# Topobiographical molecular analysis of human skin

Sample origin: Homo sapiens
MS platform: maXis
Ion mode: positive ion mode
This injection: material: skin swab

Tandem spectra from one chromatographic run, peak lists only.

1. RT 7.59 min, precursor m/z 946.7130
strong (>30%): 946.7009
medium (5-30%): 133.0836 157.1186 158.1180 159.0720 215.1657 261.7063 273.2005 297.2773 341.2358 477.7900 853.5775 854.5975 944.9622

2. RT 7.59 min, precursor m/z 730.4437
strong (>30%): 633.4484 634.4592
medium (5-30%): 115.1134 142.9432 210.1211 310.1894 319.0370 343.9577 353.1567 376.9792 477.2947 615.4430 635.4625
weak (<5%): 573.1338

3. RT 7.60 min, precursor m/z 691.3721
strong (>30%): 691.3654
medium (5-30%): 571.4167 572.4175 611.4755
weak (<5%): 133.0823 177.1090 239.0894 265.0978 283.1152 340.2231 389.7353 523.3579 573.4305 689.4924

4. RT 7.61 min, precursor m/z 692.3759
strong (>30%): 571.4156 611.4658 692.3719
medium (5-30%): 214.1549 239.0895 286.2837 324.2281 346.2194 353.2166 391.2804 572.4259 606.1870 612.4817 653.7800

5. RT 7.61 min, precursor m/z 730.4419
strong (>30%): 633.4534 634.4541
medium (5-30%): 233.1729 615.4456 635.4561 636.4646
weak (<5%): 159.1422 291.2118 304.9628 331.1422 337.1131 397.0185 415.2356 655.4901

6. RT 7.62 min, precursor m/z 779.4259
strong (>30%): 659.4642 779.4175
medium (5-30%): 123.1193 164.0784 308.1098 660.4754 661.4753 677.4801 678.4860 679.4752 680.4890 694.4421 699.5319 700.5119

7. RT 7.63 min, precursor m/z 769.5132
strong (>30%): 672.5245 673.5260 677.4817
medium (5-30%): 215.1426 310.2808 383.2785 522.2732 534.3556 655.5151 674.5345 674.9958 689.2180 715.5201 767.4579

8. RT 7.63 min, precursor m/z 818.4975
strong (>30%): 721.5074 722.5124
medium (5-30%): 703.4979 717.5613 718.5623 723.5081
weak (<5%): 117.0908 135.0404 326.2116 477.3083 519.2923 716.5601 776.4175 801.4697

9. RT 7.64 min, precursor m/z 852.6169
strong (>30%): 852.6116
medium (5-30%): 848.6558 849.6615
weak (<5%): 173.1514 174.1578 313.2034 760.5838 831.6300

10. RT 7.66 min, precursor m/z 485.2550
strong (>30%): 485.2502
medium (5-30%): 141.1108 142.9385 157.1222 174.9014 175.1171 231.1190 313.2681 335.0503 379.2798 427.3063 453.2091 469.3507 482.3585

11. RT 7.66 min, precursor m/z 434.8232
strong (>30%): 115.1091 173.1523 231.1915 243.1719 283.2585 387.2667 424.3312 426.3013
medium (5-30%): 261.1054 261.1439 272.1928 339.2882 369.2566 433.2890

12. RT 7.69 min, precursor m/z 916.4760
strong (>30%): 105.0654 177.1451 377.3141
medium (5-30%): 111.0790 123.0820 178.1464 201.1706 255.2353 378.3158 545.4086 577.4818 578.4688 706.5626 799.6528

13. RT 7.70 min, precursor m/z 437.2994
strong (>30%): 115.1435 273.2532 339.3915 340.4015 419.3727 434.4173
medium (5-30%): 123.1229 195.2308 214.2218 243.2504 329.2776 420.3747 426.4432 435.3476

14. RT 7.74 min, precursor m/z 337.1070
strong (>30%): 337.1037
medium (5-30%): 107.0701 174.8882 187.1620
weak (<5%): 300.8798 321.2126 335.2145

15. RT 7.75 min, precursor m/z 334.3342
strong (>30%): 107.0698 149.0589 317.2983
medium (5-30%): 97.0624 127.1447 133.0838 135.9986 150.0608 152.0697 155.1796 162.9040 211.2469 297.2184 318.3104

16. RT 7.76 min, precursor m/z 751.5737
strong (>30%): 751.5698
medium (5-30%): 117.0900 163.1502 173.1568 175.1356 215.1456 231.2058 233.1724 330.2532 355.9800 469.3454 538.3202 605.4391 744.5430

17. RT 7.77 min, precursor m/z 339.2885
strong (>30%): 337.1039
medium (5-30%): 110.9727 127.1177 145.1002 264.1340 302.8660 325.3108

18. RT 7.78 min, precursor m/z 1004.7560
strong (>30%): 1004.7473
medium (5-30%): 116.0861 157.1253 171.0914 189.1227 267.0858 327.2321 483.3648 579.3745 746.4858 913.4553 967.6371 1001.6806

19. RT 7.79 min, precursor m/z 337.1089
strong (>30%): 98.1072 145.0140 219.1356 237.0521 239.0670 259.2454

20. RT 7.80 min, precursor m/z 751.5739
strong (>30%): 751.5732
medium (5-30%): 115.1107 117.0899 173.1533 199.1302 231.1945 232.1929 289.2372 365.1397 743.0620 743.5674 744.0568 749.4810
weak (<5%): 146.1174

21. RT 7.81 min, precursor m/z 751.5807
strong (>30%): 751.5748
medium (5-30%): 115.1109 173.1515 175.1304 233.1738 743.0507 743.5656 744.0731
weak (<5%): 260.0690 269.1435 747.8342 748.1985 749.4825 749.8146

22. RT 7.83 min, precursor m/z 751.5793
strong (>30%): 751.5712
medium (5-30%): 117.0901 173.1513 231.1955 233.1755 543.3852 743.5795
weak (<5%): 115.1113 174.1555 175.1309 365.1377 445.3163 749.0576 749.4122

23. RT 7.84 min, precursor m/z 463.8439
strong (>30%): 173.1523 383.3112 452.8476 455.3265 455.8269 463.8383
medium (5-30%): 115.1123 214.1529 231.1914 233.1731 243.1734 272.1949 384.3174 453.3520

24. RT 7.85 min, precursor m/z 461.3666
strong (>30%): 115.1097 173.1525 231.1938 243.1750 272.1960 383.3119 452.8464 455.3257 455.8275
medium (5-30%): 214.1520 233.1728 362.3371 384.3106 453.3517

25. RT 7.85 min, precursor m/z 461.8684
strong (>30%): 173.1526 214.1532 272.1953 383.3110 452.8486 453.3530 455.3256 455.8320
medium (5-30%): 115.1101 175.1315 243.1741 269.7144 289.2405 361.3313

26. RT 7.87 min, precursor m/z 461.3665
strong (>30%): 115.1104 173.1524 214.1535 243.1750 361.3276 383.3115 452.8491 453.3470 455.3264 455.8294
medium (5-30%): 231.1935 269.7196 289.2385 453.8526

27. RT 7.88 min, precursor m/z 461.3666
strong (>30%): 115.1104 173.1521 214.1534 383.3113 452.8502 453.3504 455.3249 455.8273
medium (5-30%): 185.1338 231.1944 243.1743 269.7200 272.1959 456.3240

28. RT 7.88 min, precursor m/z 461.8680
strong (>30%): 115.1111 173.1523 214.1542 383.3114 452.8486 453.3499 455.3264 455.8303
medium (5-30%): 117.0899 185.1330 231.1955 243.1745 272.1984 456.3325

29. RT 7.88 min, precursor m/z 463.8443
strong (>30%): 115.1107 173.1518 214.1540 243.1741 383.3110 452.8450 455.3258 455.8289 463.8384
medium (5-30%): 185.1307 231.1919 272.1962 384.3162 453.3498

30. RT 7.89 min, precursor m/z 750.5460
strong (>30%): 750.5410
medium (5-30%): 115.1159 117.0907 173.1506 174.1548 175.1330 214.1527 241.1996 269.7141 289.2386 347.2685 743.0549 746.5949 747.5822

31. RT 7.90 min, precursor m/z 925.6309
strong (>30%): 922.0072 923.0119 925.6227
medium (5-30%): 247.9307 248.9212 317.9341 321.9261 413.9246 545.9565 677.9717 678.9777 789.9863 790.9949 924.0174

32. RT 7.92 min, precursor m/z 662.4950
strong (>30%): 662.4905
medium (5-30%): 145.1225 261.1086 289.2368 642.5069 658.5331 659.5446
weak (<5%): 157.1048 221.0617 439.3243 641.4980 649.5098 660.0633 660.2676

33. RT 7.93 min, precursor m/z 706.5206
strong (>30%): 365.1368 366.1423 702.5609 703.5605 706.5136
medium (5-30%): 107.9649 151.0978 163.0714 186.1190 422.2701 455.2218 482.8273 574.0104 685.5309

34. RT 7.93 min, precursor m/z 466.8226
strong (>30%): 115.1098 117.0931 173.1529 185.1316 214.1528 243.1757 371.2382 455.3251 455.8326 463.8433 464.3431 466.8169
medium (5-30%): 272.1974 463.9059

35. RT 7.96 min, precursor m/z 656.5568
strong (>30%): 175.1302 639.5040 640.5069
medium (5-30%): 117.0936 133.0859 177.1134 221.1349 233.1725 246.8487 313.3097 323.2271 448.0937 618.2937 641.5133

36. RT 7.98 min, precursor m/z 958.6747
strong (>30%): 311.2933 958.6660
medium (5-30%): 137.0603 199.0881 250.2118 281.2501 298.7729 312.2977 405.4013 529.2710 530.2938 708.5117 942.6906 955.2214

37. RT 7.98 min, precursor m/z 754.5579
strong (>30%): 751.5733 752.0731 752.5742 754.5530
medium (5-30%): 115.1100 117.0899 173.1524 231.1907 371.2318 743.5604
weak (<5%): 369.2545 559.3718 743.0651 744.0493

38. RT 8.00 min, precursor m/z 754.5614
strong (>30%): 751.5745 752.0733 752.5782 754.5519
medium (5-30%): 115.1110 117.0905 173.1549 231.1937 752.6506
weak (<5%): 233.1701 289.2370 298.7386 743.5569 752.1841

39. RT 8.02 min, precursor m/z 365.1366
strong (>30%): 365.1339
medium (5-30%): 149.0203
weak (<5%): 127.0705 127.1064 178.1238 195.1189 201.9173 238.0018 342.2245 363.2480

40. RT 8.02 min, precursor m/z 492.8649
strong (>30%): 311.2892 481.8684 482.3678 484.3504 484.8494 490.3798 492.8584
medium (5-30%): 125.0948 173.1507 214.1562 233.1744 243.1784 269.7174 330.2430

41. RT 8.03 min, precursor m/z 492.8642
strong (>30%): 173.1509 481.8666 482.3723 484.3481 484.8501 485.3454 492.8613
medium (5-30%): 115.1103 175.1292 231.1948 233.1711 272.1975 482.8699 490.3809

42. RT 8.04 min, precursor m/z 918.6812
strong (>30%): 311.2915 789.9895 918.6697
medium (5-30%): 229.9171 236.9561 312.2972 319.9316 453.9481 454.9417 565.9578 657.9671 675.9836 677.9750 901.6357

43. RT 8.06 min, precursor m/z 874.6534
strong (>30%): 311.2932 874.6467
medium (5-30%): 312.2954 857.6141
weak (<5%): 135.0103 174.1581 177.1144 226.1633 283.2576 314.3071 377.1958 397.3185 439.2744 858.6231

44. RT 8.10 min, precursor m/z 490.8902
strong (>30%): 173.1527 481.8698 482.3710 484.3481 484.8494
medium (5-30%): 115.1111 214.1539 231.1942 243.1745 269.7174 272.1961 482.8730 485.3490 490.8829

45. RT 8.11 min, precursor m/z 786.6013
strong (>30%): 311.2928 786.5936
medium (5-30%): 177.1064 230.1391 241.0417 291.1616 298.7382 312.2958 313.2956 367.1465 443.3712 754.5134 769.5608 770.5682

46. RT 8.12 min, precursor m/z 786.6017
strong (>30%): 311.2924 786.5933
medium (5-30%): 119.0850 175.1277 177.1136 243.1736 285.7090 288.9172 312.2986 364.7699 691.5083 769.5615 770.5793 785.0616

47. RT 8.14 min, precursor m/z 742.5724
strong (>30%): 115.1114 117.0897 173.1533 231.1943 311.2930 312.2974 742.5688
medium (5-30%): 159.1375 175.1307 185.1331 233.1716 269.7203 291.2162 725.5384

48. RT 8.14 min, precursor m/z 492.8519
strong (>30%): 115.1098 173.1528 214.1542 272.1965 481.8704 482.3721 484.3493 484.8481 490.3826
medium (5-30%): 117.0906 231.1973 233.1729 243.1755 485.3519

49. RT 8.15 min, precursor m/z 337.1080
strong (>30%): 337.1046
medium (5-30%): 111.1173
weak (<5%): 105.0697 275.2114 321.3286

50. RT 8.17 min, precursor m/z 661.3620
strong (>30%): 661.3544
medium (5-30%): 321.1502 484.3270 541.4016 557.4053 582.4838 659.4705
weak (<5%): 115.1081 134.0855 195.0583 239.0890 387.1572 543.9808 618.9329

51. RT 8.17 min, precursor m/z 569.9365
strong (>30%): 115.0773 157.1203 493.4011 560.9210 561.4133 563.3934 569.9346
medium (5-30%): 235.1672 290.7206 389.2936 479.3344 528.3817 561.0895 563.8892

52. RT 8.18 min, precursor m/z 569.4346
strong (>30%): 560.9178 569.4290
medium (5-30%): 119.0877 261.7067 290.7234 293.7060 348.7649 429.2867 528.8957 561.4174 561.9144 563.3925 563.8969 566.8907

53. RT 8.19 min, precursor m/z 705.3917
strong (>30%): 705.3840
medium (5-30%): 239.0844 265.0945 283.1080 365.1369 366.1347 541.4105 583.0868 585.4362 587.4327 587.4830 604.4393 626.4379 702.5443

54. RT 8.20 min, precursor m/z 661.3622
strong (>30%): 661.3578
medium (5-30%): 142.9378 265.1043 541.4054 582.4852 583.4968 659.4696
weak (<5%): 243.1579 309.1386 428.2456 599.3925 605.4482 650.9740 657.9451

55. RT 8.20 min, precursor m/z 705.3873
strong (>30%): 705.3835
medium (5-30%): 365.1332 585.4330 586.4379
weak (<5%): 125.9346 177.1143 243.1145 309.1227 364.1131 405.3024 542.4145 582.4724 587.4685 603.4560

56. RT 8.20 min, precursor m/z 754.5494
strong (>30%): 751.5720 752.0758 752.5774 754.5521
medium (5-30%): 115.1111 117.0902 173.1520
weak (<5%): 231.1922 233.1730 289.2382 298.7401 743.0566 743.5419 751.4134

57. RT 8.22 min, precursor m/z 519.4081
strong (>30%): 510.8927 511.3915 511.8884 519.4065
medium (5-30%): 115.1103 173.1529 214.1530 231.1919 233.1737 269.7210 298.7328 513.3681 513.8634 514.3793

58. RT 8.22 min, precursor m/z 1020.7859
strong (>30%): 1020.7761
medium (5-30%): 115.1093 117.0930 173.1547 231.1956 347.2798 405.3294
weak (<5%): 116.1140 174.1503 290.2333 448.2455 483.3694 637.3583 800.4274

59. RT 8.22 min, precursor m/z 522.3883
strong (>30%): 510.8925 511.3950 513.3682 513.8670 519.4040 519.9073 522.3835
medium (5-30%): 173.1528 231.1923 233.1725 272.1987 511.8930 514.3685 520.4069

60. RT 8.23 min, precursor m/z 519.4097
strong (>30%): 173.1533 510.8919 511.3922 519.4053
medium (5-30%): 115.1112 117.0903 231.1950 233.1712 269.7187 272.1935 298.7376 511.8925 513.3716 513.8723

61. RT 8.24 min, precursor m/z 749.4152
strong (>30%): 629.4581 749.4069
medium (5-30%): 115.1118 173.1515 175.1302 214.1535 231.1940 233.1767 289.2368 298.7417 630.4608 648.4731 649.4762 743.5639

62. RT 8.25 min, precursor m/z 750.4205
strong (>30%): 173.1520 231.1931 233.1736 629.4598 750.4109
medium (5-30%): 115.1117 214.1534 241.1986 269.7207 272.1965 289.2362 298.7384 299.2416 630.4587

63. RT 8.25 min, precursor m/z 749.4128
strong (>30%): 629.4587 749.4081
medium (5-30%): 115.1118 117.0903 173.1526 214.1550 231.1926 269.7188 272.1975 289.2350 298.7374 630.4614 743.0565 743.5594

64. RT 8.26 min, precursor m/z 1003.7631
strong (>30%): 173.1525 231.1952 289.2342 906.6785 1003.7487
medium (5-30%): 115.1108 175.1311 233.1717 290.2407 291.2098 347.2826 907.6780 908.6746 911.6365

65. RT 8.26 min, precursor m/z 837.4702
strong (>30%): 837.4615
medium (5-30%): 133.0905 173.1532 299.7325 365.1382 385.8009 427.8077 690.7479 717.5140 718.5167 736.5258 737.5134 738.5403 749.4240

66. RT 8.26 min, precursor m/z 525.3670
strong (>30%): 521.8833 522.3837 522.8837 525.3625
medium (5-30%): 115.1105 173.1538 214.1531 243.1764 272.7001 301.7152 513.3672 513.8702 514.3715 523.3869

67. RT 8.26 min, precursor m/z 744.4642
strong (>30%): 173.1540 231.1932 647.4719 648.4727
medium (5-30%): 115.1105 117.0905 175.1313 203.1624 214.1548 233.1756 243.1725 289.2372 291.2230 629.4583

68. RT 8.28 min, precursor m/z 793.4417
strong (>30%): 673.4891 793.4385
medium (5-30%): 227.1961 240.1909 309.9831 506.8093 551.8831 581.4008 674.4862 675.4882 691.4828 692.5037 713.5385 791.5964

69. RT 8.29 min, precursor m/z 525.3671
strong (>30%): 513.8711 521.8829 522.3842 522.8846 525.3636
medium (5-30%): 115.1104 173.1524 214.1536 231.1958 243.1741 272.1969 513.3695 514.3724 523.3878

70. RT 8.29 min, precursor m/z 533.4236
strong (>30%): 522.3539 530.3702 531.3425 533.4204
medium (5-30%): 115.1099 173.1517 247.0403 521.8688 524.9102 525.4049 529.8718 530.3368 530.8651 531.8384

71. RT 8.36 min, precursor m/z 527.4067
strong (>30%): 524.3589 524.8600
medium (5-30%): 521.3518 521.8536 525.3636 525.4200 525.8641 527.4071
weak (<5%): 221.0201 221.0437 229.1490 280.1772 339.2890 525.2574

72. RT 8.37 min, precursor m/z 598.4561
strong (>30%): 157.1193 590.4345 590.9397 595.9174 598.4490
medium (5-30%): 235.1616 291.2193 319.7390 447.3253 534.8698 589.9419 590.0006 596.4161 596.5084

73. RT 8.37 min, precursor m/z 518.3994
strong (>30%): 173.1516 510.8916 511.3915 511.8987 513.3688
medium (5-30%): 115.1105 117.0898 175.1297 231.1929 233.1740 269.7187 298.7364 356.7792 513.8680

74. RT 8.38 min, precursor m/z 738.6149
strong (>30%): 145.1217 217.1792 289.2357 721.5756
medium (5-30%): 146.1248 157.1230 173.1532 233.1773 290.2375 361.2891 433.3500 505.4101 736.4791 738.6068

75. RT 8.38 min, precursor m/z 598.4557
strong (>30%): 589.9371 598.4495
medium (5-30%): 99.0784 157.1196 290.7277 590.4363 590.9345 591.4356 591.9550 592.4156 592.9142 595.9303 596.4235 596.4976

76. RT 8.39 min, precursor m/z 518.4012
strong (>30%): 510.8921 511.3946 511.8982 513.3713 518.3969
medium (5-30%): 117.0894 173.1529 175.1355 231.1929 243.1733 289.2298 301.2157 327.7514 513.8788

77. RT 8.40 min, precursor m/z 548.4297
strong (>30%): 539.9114 540.4131
medium (5-30%): 115.0715 115.1113 173.1524 175.1273 231.1940 241.2002 251.1747 269.7166 540.9153 542.3889 542.8883 543.4330

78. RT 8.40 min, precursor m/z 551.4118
strong (>30%): 173.1528 231.1963 539.9061 540.4094 548.4258 548.9262 549.4253 551.4066
medium (5-30%): 405.3316 540.9131 542.3868 542.8879 543.3896 549.5002

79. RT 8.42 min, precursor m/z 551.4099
strong (>30%): 539.9100 540.4158 542.3908 542.8872 548.4240 548.9276 551.4046
medium (5-30%): 173.1520 175.1300 214.1544 231.1946 269.7189 540.9131 549.4275

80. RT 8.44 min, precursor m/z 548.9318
strong (>30%): 539.9119 540.4121 548.9267
medium (5-30%): 115.1105 117.0908 173.1524 231.1937 233.1746 243.1738 269.7171 298.7398 540.9138 542.3890 542.8906

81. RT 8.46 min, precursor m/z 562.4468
strong (>30%): 553.9271 562.4420
medium (5-30%): 115.1100 173.1527 233.1795 477.8248 550.3693 550.8729 554.4256 554.9257 558.8853 559.3977 559.8821 560.3773

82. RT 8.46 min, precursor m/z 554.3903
strong (>30%): 550.9029 551.4055 551.9070 554.3843
medium (5-30%): 115.1113 173.1525 185.1311 214.1536 243.1757 272.1943 542.3869 542.8893 543.3936 552.4073

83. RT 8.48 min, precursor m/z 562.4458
strong (>30%): 562.4402
medium (5-30%): 115.1124 173.1512 539.9134 540.4090 550.3758 553.9276 554.4293 554.9562 555.4130 558.8923 559.3879 559.8912 560.3885

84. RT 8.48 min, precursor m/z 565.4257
strong (>30%): 562.4404 562.9424 563.4413 565.4211
medium (5-30%): 115.1091 173.1509 347.2743 540.4091 553.9276 554.4307 554.9363 561.8747 562.3683 562.8763

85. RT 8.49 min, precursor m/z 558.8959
strong (>30%): 558.8891
medium (5-30%): 115.1083 173.1514 231.1938 289.2346 347.2707 550.3762 550.8782 551.3753 551.8776 553.9271 554.4351 555.3859 557.3890

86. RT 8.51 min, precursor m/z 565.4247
strong (>30%): 553.9325 562.4387 562.9426 563.4423 565.4219
medium (5-30%): 173.1518 539.9230 540.4105 554.4228 554.9266 561.8683 562.3688 562.8778 563.3707

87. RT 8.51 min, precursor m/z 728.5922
strong (>30%): 711.5591 728.5863
medium (5-30%): 112.0833 177.1133 251.1781 283.1771 284.2689 292.3028 309.1834 337.1017 539.4226 561.8760 653.9376 712.5612

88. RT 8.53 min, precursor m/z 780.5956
strong (>30%): 780.5930
medium (5-30%): 115.1126 117.0903 159.1348 173.1540 185.1275 204.1639 299.2370 312.9796 423.8280 463.3598 772.5679 775.2874 778.6127

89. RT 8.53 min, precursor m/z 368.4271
strong (>30%): 368.4219
medium (5-30%): 115.1114 120.0393 170.1876 200.0177 259.8283 320.2386 365.1298 366.1396 366.4081

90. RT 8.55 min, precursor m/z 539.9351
strong (>30%): 115.1110 173.1528 231.1945 269.7181
medium (5-30%): 117.0899 175.1316 214.1528 233.1739 243.1743 270.2198 272.1953 289.2370 298.7399 327.7600

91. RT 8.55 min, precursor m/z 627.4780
strong (>30%): 627.4726
medium (5-30%): 117.0925 157.1221 158.0656 215.1582 290.7096 407.8107 553.8779 609.4517 618.9556 619.4517 619.7792 621.4363 624.9341
